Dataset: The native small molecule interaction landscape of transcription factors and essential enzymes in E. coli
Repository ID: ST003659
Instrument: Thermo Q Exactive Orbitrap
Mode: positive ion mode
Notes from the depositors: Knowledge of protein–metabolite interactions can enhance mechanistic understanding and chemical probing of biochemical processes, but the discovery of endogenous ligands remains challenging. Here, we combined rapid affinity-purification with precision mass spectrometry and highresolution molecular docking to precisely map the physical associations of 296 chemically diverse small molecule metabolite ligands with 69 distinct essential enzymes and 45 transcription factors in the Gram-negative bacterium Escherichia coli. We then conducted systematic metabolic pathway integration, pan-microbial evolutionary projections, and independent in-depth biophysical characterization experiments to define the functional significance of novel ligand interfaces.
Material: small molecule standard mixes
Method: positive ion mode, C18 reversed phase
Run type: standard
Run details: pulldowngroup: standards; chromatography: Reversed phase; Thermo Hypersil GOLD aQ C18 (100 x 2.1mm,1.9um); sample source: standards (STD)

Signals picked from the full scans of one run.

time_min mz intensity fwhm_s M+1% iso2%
2.74 209.998 3.0e4 6 - -
2.74 201.050 3.0e4 4 - -
2.74 376.122 2.9e4 7 - -
2.74 252.998 2.8e4 4 - -
2.74 356.891 2.7e4 6 - -
2.74 305.027 2.6e4 6 - -
2.74 195.033 2.6e4 4 - -
2.74 218.081 2.6e4 27 - -
2.74 287.053 2.6e4 8 - -
2.74 319.043 2.6e4 4 - -
2.74 321.922 2.6e4 7 - -
2.74 252.008 2.5e4 4 - -
2.74 489.224 2.5e4 6 - -
2.74 222.990 2.5e4 4 - -
2.74 238.029 2.5e4 4 - -
2.74 269.992 2.3e4 4 - -
2.74 209.039 2.2e4 4 - -
2.74 504.266 2.2e4 6 - -
2.74 368.986 2.1e4 6 - -
2.74 178.979 2.0e4 4 - -
2.74 218.975 2.0e4 4 - -
2.74 174.984 1.9e4 4 - -
2.74 255.970 1.7e4 11 - -
2.76 298.014 3.9e4 6 - -
2.76 248.092 3.2e4 16 - -
2.76 177.993 3.0e4 16 - -
2.76 322.952 2.4e4 28 - -
2.76 177.055 2.4e4 19 - -
2.76 305.064 2.1e4 7 - -
2.76 384.930 1.9e4 6 - -
2.76 312.030 1.7e4 4 - -
2.76 398.161 1.7e4 8 - -
2.78 274.119 1.1e5 10 18 -
2.78 338.139 4.5e4 4 - -
2.78 368.161 3.8e4 11 - -
2.78 444.177 3.6e4 10 - -
2.78 279.232 2.7e4 130 - -
2.78 281.248 2.1e4 28 - -
2.78 174.460 1.9e4 21 - -
2.78 265.180 1.9e4 23 - -
